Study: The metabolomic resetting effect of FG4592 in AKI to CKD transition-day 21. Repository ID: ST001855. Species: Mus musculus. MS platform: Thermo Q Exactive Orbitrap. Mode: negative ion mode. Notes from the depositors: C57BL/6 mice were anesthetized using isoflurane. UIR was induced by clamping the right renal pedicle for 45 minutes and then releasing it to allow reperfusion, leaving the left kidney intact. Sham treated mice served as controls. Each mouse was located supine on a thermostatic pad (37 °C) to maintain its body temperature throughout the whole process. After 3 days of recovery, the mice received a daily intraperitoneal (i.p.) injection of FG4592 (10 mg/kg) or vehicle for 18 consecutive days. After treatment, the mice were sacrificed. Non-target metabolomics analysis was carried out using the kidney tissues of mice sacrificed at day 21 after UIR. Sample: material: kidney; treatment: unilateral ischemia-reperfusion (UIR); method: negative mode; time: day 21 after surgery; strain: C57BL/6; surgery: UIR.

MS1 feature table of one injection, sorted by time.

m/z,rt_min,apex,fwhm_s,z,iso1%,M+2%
202.072,12.29,2.6e4,3,-,-,-
150.000,12.30,5.8e4,16,-,-,-
299.099,12.30,3.7e4,15,-,-,-
116.024,12.30,3.5e4,11,-,-,-
162.981,12.30,3.1e4,7,-,-,-
419.211,12.30,3.1e4,10,-,-,-
127.002,12.30,3.0e4,11,-,-,-
369.160,12.30,3.0e4,4,-,-,-
177.030,12.30,3.0e4,12,-,-,-
395.247,12.30,2.8e4,3,-,-,-
525.096,12.30,2.7e4,5,-,-,-
529.315,12.31,4.1e4,50,-,-,-
283.192,12.31,3.9e4,35,-,-,-
588.240,12.31,3.3e4,6,-,-,-
355.195,12.31,3.0e4,5,-,-,-
432.195,12.31,2.9e4,7,-,-,-
171.831,12.32,8.5e4,34,-,-,-
223.134,12.32,8.1e4,8,-,-,-
206.082,12.32,3.4e4,6,-,-,-
127.896,12.32,3.3e4,23,-,-,-
180.841,12.32,2.9e4,26,-,-,-
181.025,12.32,2.6e4,10,-,-,-
123.901,12.33,2.0e5,139,-,-,-
263.166,12.33,1.7e5,4,-,-,-
545.320,12.33,1.4e5,3,-,-,-
146.907,12.33,9.7e4,74,-,-,-
125.899,12.33,7.7e4,9,-,-,-
329.234,12.33,4.0e4,29,-,-,-
116.933,12.33,3.5e4,9,-,-,-
140.009,12.33,3.3e4,5,-,-,-
169.833,12.34,1.8e5,34,-,-,-
190.014,12.34,7.5e4,162,-,-,-
114.935,12.34,5.1e4,61,-,-,-
269.140,12.34,4.0e4,5,-,-,-
377.070,12.36,3.8e5,5,1,19,-
112.003,12.36,5.6e4,34,-,-,-
256.077,12.36,2.9e4,10,-,-,-
335.223,12.37,1.7e5,6,-,-,-
345.132,12.37,6.5e4,4,-,-,-
92.673,12.37,5.8e4,11,-,-,-
